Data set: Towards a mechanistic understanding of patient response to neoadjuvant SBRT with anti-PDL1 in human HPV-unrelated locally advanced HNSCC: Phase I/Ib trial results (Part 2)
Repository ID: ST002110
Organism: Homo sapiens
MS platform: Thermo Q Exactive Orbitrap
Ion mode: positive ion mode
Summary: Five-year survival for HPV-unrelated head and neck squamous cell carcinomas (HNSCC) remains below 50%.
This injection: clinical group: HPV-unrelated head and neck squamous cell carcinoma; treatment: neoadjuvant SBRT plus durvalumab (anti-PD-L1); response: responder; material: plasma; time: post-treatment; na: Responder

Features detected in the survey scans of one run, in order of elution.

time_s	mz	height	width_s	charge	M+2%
197	522.597	1.5e3	3	-	-
197	71.060	1.4e4	4	-	-
198	163.001	6.0e3	8	-	-
198	175.954	2.9e3	17	-	-
198	248.170	2.5e3	12	-	-
198	224.011	2.4e3	20	-	-
198	86.096	1.8e4	2	-	-
198	158.964	1.2e4	13	-	-
198	139.915	1.1e4	5	-	-
198	236.998	5.8e3	10	-	-
198	558.295	5.1e3	6	-	-
198	496.339	4.8e3	13	-	-
198	548.358	4.2e3	9	-	-
198	642.246	3.9e3	5	-	-
198	835.664	3.9e3	6	-	-
198	137.096	3.1e3	17	-	-
198	794.566	2.5e3	15	-	-
198	179.063	2.4e3	15	-	-
198	482.404	2.2e3	30	-	-
198	744.588	2.1e3	13	-	-
199	124.087	3.3e5	44	-	-
199	80.948	2.3e5	16	-	-
199	524.370	1.5e5	13	1	-
199	105.953	1.3e5	7	-	-
199	82.945	7.5e4	14	-	-
199	546.352	6.2e4	13	-	-
199	88.112	5.7e4	14	1	-
199	90.977	5.5e4	18	-	-
199	239.118	5.0e4	47	-	-
199	118.086	4.5e4	74	-	-
199	543.324	3.7e4	10	-	-
199	138.906	2.0e4	11	-	-
199	107.967	1.9e4	6	-	-
199	600.279	1.7e4	5	1	28
199	215.983	1.7e4	17	1	-
199	96.922	1.6e4	10	-	-
199	140.904	1.2e4	6	-	-
199	703.574	1.1e4	10	-	-
199	162.907	1.0e4	13	-	-
199	179.933	8.6e3	8	-	-
199	813.620	8.0e3	8	-	-
199	840.525	7.9e3	7	-	-
199	198.862	7.7e3	8	-	-
199	148.993	7.2e3	13	-	-
199	811.666	6.4e3	11	-	-
199	148.935	6.3e3	7	-	-
199	141.102	5.9e3	13	-	-
199	213.983	5.7e3	7	-	-
199	563.427	5.6e3	2	-	-
199	226.951	5.3e3	11	-	-
199	181.930	5.2e3	7	-	-
199	795.572	5.0e3	10	-	-
199	172.956	4.2e3	17	-	-
199	176.953	4.1e3	10	-	-
199	199.180	3.9e3	7	-	-
199	562.326	3.7e3	13	-	-
199	282.168	3.5e3	6	-	-
199	662.444	3.4e3	3	-	-
199	606.308	3.2e3	10	-	-
199	144.932	3.0e3	6	-	-
199	333.334	2.9e3	6	-	-
199	144.837	2.8e3	21	-	-
199	218.920	2.8e3	12	-	-
199	605.314	2.8e3	10	-	-
199	261.130	2.8e3	8	-	-
199	773.587	2.7e3	7	-	-
199	610.308	2.7e3	10	-	-
199	90.091	2.7e3	7	-	-
199	664.458	2.4e3	3	-	-
199	570.355	2.4e3	11	-	-
199	214.253	2.2e3	8	-	-
199	252.195	2.2e3	6	-	-
199	112.112	2.1e3	10	-	-
199	164.998	2.0e3	14	-	-
199	112.519	2.0e3	5	-	-
199	144.923	1.9e3	5	-	-
199	72.081	1.8e3	4	-	-
199	308.816	1.7e3	7	-	-
199	130.522	1.4e3	4	-	-
199	103.075	1.3e3	8	-	-
199	660.236	2.1e3	3	-	-
199	820.582	2.1e3	7	2	-
199	188.978	1.8e3	9	-	-
199	290.074	1.6e3	5	-	-
200	110.020	1.9e4	31	-	-
200	150.103	3.0e3	6	-	-
200	103.095	2.3e3	25	-	-
200	116.082	2.1e3	9	-	-
200	675.954	1.9e3	4	-	-
200	520.339	3.0e5	10	1	4
200	542.321	1.4e5	10	-	-
200	81.045	7.6e4	3	-	-
200	140.082	5.2e4	2	-	-
200	99.055	3.0e4	2	-	-
200	547.356	2.1e4	12	-	-
200	125.090	1.9e4	49	-	-
200	122.071	1.8e4	4	-	-
200	98.071	1.4e4	2	-	-
200	832.582	1.3e4	13	-	-
200	217.979	1.1e4	18	-	-
